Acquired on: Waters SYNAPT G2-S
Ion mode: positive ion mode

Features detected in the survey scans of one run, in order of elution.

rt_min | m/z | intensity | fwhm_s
19.50 | 231.062 | 4.4e2 | 23
19.50 | 335.335 | 3.9e2 | 6
19.50 | 360.080 | 3.0e2 | 43
19.50 | 792.655 | 2.9e2 | 45
19.50 | 124.962 | 2.9e2 | 10
19.50 | 618.333 | 2.5e2 | 9
19.52 | 710.193 | 3.4e2 | 13
19.52 | 154.084 | 3.0e2 | 11
19.52 | 373.178 | 2.9e2 | 17
19.52 | 704.524 | 2.3e2 | 27
19.55 | 217.101 | 3.9e2 | 100
19.57 | 357.060 | 4.0e2 | 13
19.57 | 360.332 | 3.0e2 | 30
19.57 | 360.381 | 2.4e2 | 12
19.58 | 368.420 | 3.7e2 | 20
19.58 | 266.995 | 3.3e2 | 15
19.60 | 295.122 | 4.5e2 | 16
19.60 | 230.136 | 3.3e2 | 10
19.60 | 283.083 | 2.8e2 | 43
19.60 | 139.121 | 2.8e2 | 37
19.62 | 312.148 | 4.6e2 | 5
19.62 | 150.112 | 3.5e2 | 11
19.62 | 240.229 | 2.7e2 | 38
19.62 | 332.350 | 2.7e2 | 20
19.62 | 336.148 | 2.3e2 | 14
19.65 | 474.457 | 3.8e2 | 25
19.65 | 703.531 | 3.4e2 | 15
19.66 | 705.109 | 4.1e2 | 6
19.66 | 181.167 | 3.8e2 | 14
19.68 | 288.082 | 3.6e2 | 19
19.68 | 552.623 | 3.1e2 | 18
19.68 | 321.124 | 2.6e2 | 8
19.68 | 346.125 | 2.6e2 | 20
19.68 | 446.125 | 2.4e2 | 14
19.70 | 692.588 | 4.4e2 | 24
19.70 | 182.078 | 4.1e2 | 26
19.70 | 305.039 | 3.5e2 | 26
19.70 | 725.216 | 3.2e2 | 10
19.70 | 371.059 | 3.0e2 | 13
19.72 | 226.175 | 4.4e2 | 29
19.72 | 402.406 | 3.7e2 | 15
19.72 | 782.131 | 3.6e2 | 21
19.72 | 124.962 | 2.2e2 | 15
19.73 | 763.206 | 5.5e2 | 19
19.73 | 429.079 | 5.3e2 | 31
19.73 | 356.064 | 4.7e2 | 11
19.73 | 393.241 | 3.0e2 | 30
19.73 | 280.091 | 2.4e2 | 26
19.75 | 346.064 | 3.5e2 | 8
19.75 | 639.266 | 2.5e2 | 8
19.77 | 253.045 | 3.8e2 | 20
19.78 | 403.093 | 3.0e2 | 27
19.78 | 214.248 | 2.2e2 | 19
19.80 | 689.188 | 4.1e2 | 15
19.80 | 376.353 | 2.3e2 | 7
19.82 | 473.126 | 4.1e2 | 59
19.82 | 160.899 | 4.0e2 | 16
19.84 | 315.081 | 3.2e2 | 19
19.85 | 440.166 | 3.8e2 | 22
19.85 | 407.181 | 2.3e2 | 31
19.89 | 539.157 | 2.8e2 | 6
19.89 | 346.125 | 2.6e2 | 7
19.89 | 764.205 | 2.5e2 | 11
19.92 | 148.995 | 3.9e2 | 10
19.92 | 275.100 | 3.7e2 | 28
19.92 | 342.012 | 3.2e2 | 17
19.92 | 446.129 | 2.7e2 | 19
19.92 | 304.078 | 2.5e2 | 18
19.92 | 310.164 | 2.4e2 | 6
19.92 | 403.405 | 2.4e2 | 47
19.92 | 615.166 | 2.2e2 | 17
19.93 | 359.117 | 4.7e2 | 21
19.93 | 682.568 | 4.5e2 | 11
19.93 | 519.128 | 2.6e2 | 22
19.93 | 424.192 | 2.5e2 | 13
19.93 | 708.125 | 2.3e2 | 9
19.93 | 155.068 | 2.2e2 | 25
19.95 | 814.583 | 3.7e2 | 15
19.95 | 365.152 | 3.7e2 | 18
19.95 | 178.870 | 2.7e2 | 27
19.97 | 667.577 | 3.5e2 | 17
19.97 | 277.100 | 3.1e2 | 57
19.97 | 332.348 | 2.6e2 | 27
19.98 | 688.176 | 4.3e2 | 15
19.98 | 306.301 | 3.1e2 | 18
19.98 | 357.056 | 2.8e2 | 16
20.00 | 346.340 | 2.6e2 | 16
20.00 | 503.324 | 2.4e2 | 27
20.00 | 837.210 | 2.3e2 | 17
20.02 | 253.043 | 3.1e2 | 31
20.02 | 663.446 | 2.9e2 | 12
20.02 | 543.560 | 2.4e2 | 18
20.02 | 529.506 | 2.4e2 | 50
20.04 | 614.161 | 4.3e2 | 8
20.04 | 803.233 | 3.8e2 | 24
20.04 | 502.491 | 3.2e2 | 13
20.04 | 275.098 | 3.0e2 | 6
20.04 | 725.507 | 2.9e2 | 15
20.04 | 539.149 | 2.7e2 | 12
20.04 | 430.433 | 2.5e2 | 20
20.04 | 360.330 | 2.3e2 | 10
20.05 | 512.408 | 2.8e2 | 11
20.05 | 710.195 | 2.7e2 | 11
20.07 | 725.217 | 2.6e2 | 23
20.07 | 792.655 | 2.5e2 | 53
20.07 | 726.215 | 2.2e2 | 10
20.09 | 294.167 | 2.6e2 | 17
20.09 | 526.421 | 2.6e2 | 13
20.09 | 294.069 | 2.5e2 | 11
20.09 | 333.054 | 2.3e2 | 20
20.10 | 326.959 | 4.8e2 | 11
20.10 | 371.057 | 2.4e2 | 17
20.10 | 182.055 | 2.3e2 | 12
20.10 | 690.180 | 2.2e2 | 10
20.12 | 706.127 | 4.9e2 | 3
20.12 | 182.077 | 3.6e2 | 23
20.12 | 139.121 | 2.8e2 | 24
20.12 | 531.522 | 2.7e2 | 18
20.12 | 504.098 | 2.4e2 | 48
20.12 | 332.299 | 2.4e2 | 9
20.12 | 365.103 | 2.2e2 | 10
20.14 | 503.100 | 4.0e2 | 13
20.14 | 489.046 | 2.6e2 | 87
20.14 | 336.147 | 2.4e2 | 17
20.16 | 278.097 | 2.9e2 | 17
20.16 | 570.446 | 2.2e2 | 21
20.18 | 335.334 | 5.1e2 | 19
20.18 | 542.557 | 4.3e2 | 17
20.18 | 304.055 | 4.3e2 | 15
20.18 | 295.125 | 4.1e2 | 18
20.18 | 687.555 | 3.3e2 | 12
20.18 | 207.029 | 3.0e2 | 13
20.18 | 199.177 | 2.8e2 | 21
20.20 | 803.228 | 3.7e2 | 9
20.20 | 651.558 | 3.2e2 | 13
20.20 | 357.064 | 2.7e2 | 7
20.22 | 170.126 | 4.0e2 | 8
20.22 | 269.015 | 3.4e2 | 9
20.22 | 332.352 | 2.8e2 | 13
20.22 | 539.157 | 2.5e2 | 12
20.24 | 474.458 | 3.9e2 | 11
20.24 | 327.375 | 3.7e2 | 12
20.24 | 139.913 | 3.5e2 | 11
20.25 | 253.224 | 2.8e2 | 18
20.27 | 386.115 | 3.7e2 | 12
20.27 | 705.602 | 2.6e2 | 61
20.27 | 417.026 | 2.4e2 | 21
20.29 | 114.892 | 3.5e2 | 12
20.29 | 283.042 | 2.9e2 | 8
20.29 | 209.169 | 2.9e2 | 71
20.29 | 345.148 | 2.7e2 | 11
20.30 | 150.110 | 4.2e2 | 27
20.30 | 691.594 | 3.4e2 | 14
20.30 | 651.553 | 3.1e2 | 36
20.30 | 708.583 | 2.9e2 | 20
20.30 | 139.986 | 2.7e2 | 30
20.30 | 387.126 | 2.2e2 | 16
20.32 | 282.048 | 4.2e2 | 8
20.34 | 614.168 | 5.1e2 | 19
20.34 | 230.136 | 3.7e2 | 16
20.34 | 782.139 | 3.6e2 | 6
20.34 | 360.381 | 2.7e2 | 11
20.34 | 704.524 | 2.6e2 | 14
20.34 | 214.249 | 2.3e2 | 20
20.36 | 552.626 | 3.7e2 | 18
20.36 | 500.473 | 3.2e2 | 25
20.36 | 783.132 | 2.9e2 | 38
20.36 | 344.108 | 2.7e2 | 9
20.36 | 375.209 | 2.3e2 | 17
20.37 | 335.336 | 3.5e2 | 13
20.37 | 357.060 | 2.6e2 | 46
20.37 | 294.165 | 2.5e2 | 10
20.39 | 689.183 | 3.9e2 | 11
20.39 | 663.438 | 2.5e2 | 39
20.39 | 407.181 | 2.4e2 | 16
20.41 | 729.540 | 3.1e2 | 10
20.42 | 346.064 | 3.6e2 | 10
20.42 | 571.589 | 3.1e2 | 23
20.42 | 424.196 | 2.8e2 | 11
20.42 | 315.081 | 2.7e2 | 26
20.45 | 164.969 | 3.5e2 | 36
20.45 | 305.037 | 3.1e2 | 12
20.45 | 403.098 | 3.1e2 | 10
20.45 | 710.195 | 2.9e2 | 13
20.45 | 725.216 | 2.7e2 | 12
20.45 | 289.066 | 2.2e2 | 29
20.47 | 312.357 | 4.4e2 | 17
20.47 | 180.098 | 2.5e2 | 27
20.50 | 692.589 | 4.7e2 | 16
20.50 | 725.507 | 3.6e2 | 20
20.50 | 371.059 | 3.5e2 | 8
20.50 | 275.101 | 3.5e2 | 23
20.52 | 332.348 | 4.0e2 | 11
20.52 | 365.151 | 3.1e2 | 31
20.52 | 706.110 | 2.4e2 | 9
20.54 | 360.381 | 2.2e2 | 14
20.56 | 687.557 | 2.4e2 | 10
20.56 | 393.242 | 2.3e2 | 21
20.57 | 403.105 | 3.2e2 | 6
20.57 | 519.131 | 3.1e2 | 25
